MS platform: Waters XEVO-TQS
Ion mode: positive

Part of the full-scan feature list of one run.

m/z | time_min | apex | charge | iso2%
286.045 | 4.60 | 1.7e7 | - | -
334.819 | 4.63 | 2.5e7 | - | -
244.263 | 4.63 | 1.9e7 | - | -
334.882 | 4.63 | 1.8e7 | - | -
222.143 | 4.63 | 1.7e7 | - | -
173.930 | 4.66 | 9.2e7 | - | -
173.867 | 4.66 | 9.1e7 | - | -
173.993 | 4.66 | 9.0e7 | 2 | -
174.056 | 4.66 | 8.8e7 | - | -
174.119 | 4.66 | 8.7e7 | - | -
174.182 | 4.66 | 8.6e7 | - | -
173.804 | 4.66 | 8.5e7 | - | -
174.245 | 4.66 | 8.3e7 | - | -
173.678 | 4.66 | 8.1e7 | - | -
173.615 | 4.66 | 6.9e7 | - | -
173.552 | 4.66 | 6.0e7 | - | -
174.371 | 4.66 | 5.1e7 | - | -
259.451 | 4.66 | 2.5e7 | - | -
222.080 | 4.66 | 2.0e7 | - | -
221.891 | 4.66 | 1.8e7 | - | -
173.741 | 4.70 | 8.7e7 | - | -
174.308 | 4.70 | 7.0e7 | - | -
260.081 | 4.70 | 5.3e7 | 2 | -
260.144 | 4.70 | 5.2e7 | 2 | -
260.207 | 4.70 | 5.0e7 | 2 | -
260.270 | 4.70 | 4.4e7 | 2 | -
259.577 | 4.70 | 4.0e7 | - | -
189.371 | 4.70 | 2.6e7 | - | -
260.522 | 4.70 | 2.3e7 | - | -
260.900 | 4.70 | 2.0e7 | - | -
260.459 | 4.70 | 2.0e7 | - | -
262.224 | 4.70 | 1.8e7 | - | -
264.619 | 4.70 | 1.4e7 | - | -
188.993 | 4.73 | 7.6e7 | - | -
188.930 | 4.73 | 7.5e7 | - | -
189.119 | 4.73 | 7.2e7 | - | -
189.182 | 4.73 | 7.1e7 | - | -
188.678 | 4.73 | 6.8e7 | - | -
189.245 | 4.73 | 6.5e7 | - | -
336.584 | 4.73 | 2.2e7 | - | -
336.521 | 4.73 | 2.2e7 | - | -
336.647 | 4.73 | 2.1e7 | - | -
336.773 | 4.73 | 2.1e7 | - | -
336.395 | 4.73 | 2.1e7 | - | -
336.710 | 4.73 | 2.0e7 | - | -
262.602 | 4.73 | 2.0e7 | - | -
336.206 | 4.73 | 1.8e7 | - | -
264.430 | 4.73 | 1.7e7 | - | -
262.665 | 4.73 | 1.7e7 | - | -
262.917 | 4.73 | 1.7e7 | - | -
262.287 | 4.73 | 1.7e7 | - | -
189.056 | 4.76 | 7.5e7 | - | -
188.804 | 4.76 | 7.0e7 | - | -
188.552 | 4.76 | 5.6e7 | - | -
336.836 | 4.76 | 2.1e7 | - | -
262.539 | 4.76 | 1.6e7 | - | -
262.980 | 4.76 | 1.6e7 | - | -
338.285 | 4.76 | 1.5e7 | - | -
188.489 | 4.80 | 5.3e7 | - | -
260.396 | 4.80 | 2.5e7 | - | -
260.963 | 4.80 | 2.1e7 | - | -
262.791 | 4.80 | 2.0e7 | - | -
262.728 | 4.80 | 1.8e7 | - | -
261.026 | 4.80 | 1.8e7 | - | -
262.476 | 4.80 | 1.6e7 | - | -
336.080 | 4.80 | 1.4e7 | - | -
112.983 | 4.83 | 8.3e7 | - | -
112.920 | 4.83 | 8.2e7 | - | -
112.794 | 4.83 | 7.9e7 | - | -
112.857 | 4.83 | 7.8e7 | - | -
113.046 | 4.83 | 7.8e7 | - | -
113.109 | 4.83 | 7.3e7 | - | -
112.479 | 4.83 | 6.4e7 | - | -
113.172 | 4.83 | 5.4e7 | - | -
112.353 | 4.83 | 3.7e7 | - | -
113.235 | 4.83 | 2.9e7 | - | -
336.458 | 4.83 | 2.2e7 | - | -
336.332 | 4.83 | 2.0e7 | - | -
260.837 | 4.83 | 1.9e7 | - | -
336.143 | 4.83 | 1.8e7 | - | -
336.899 | 4.83 | 1.7e7 | - | -
112.731 | 4.86 | 7.8e7 | - | -
112.542 | 4.86 | 7.7e7 | - | -
112.605 | 4.86 | 7.6e7 | - | -
188.741 | 4.86 | 7.0e7 | - | -
112.416 | 4.86 | 5.5e7 | - | -
189.308 | 4.86 | 4.6e7 | - | -
189.434 | 4.86 | 1.4e7 | - | -
112.668 | 4.90 | 8.1e7 | - | -
188.867 | 4.90 | 7.3e7 | - | -
188.615 | 4.90 | 6.1e7 | - | -
301.358 | 4.90 | 3.5e7 | - | -
188.426 | 4.90 | 3.1e7 | - | -
300.854 | 4.90 | 2.3e7 | - | -
300.980 | 4.90 | 2.3e7 | - | -
300.917 | 4.90 | 2.3e7 | - | -
301.043 | 4.90 | 2.2e7 | - | -
301.169 | 4.90 | 2.1e7 | - | -
302.996 | 4.90 | 2.0e7 | - | -
302.933 | 4.90 | 1.9e7 | - | -
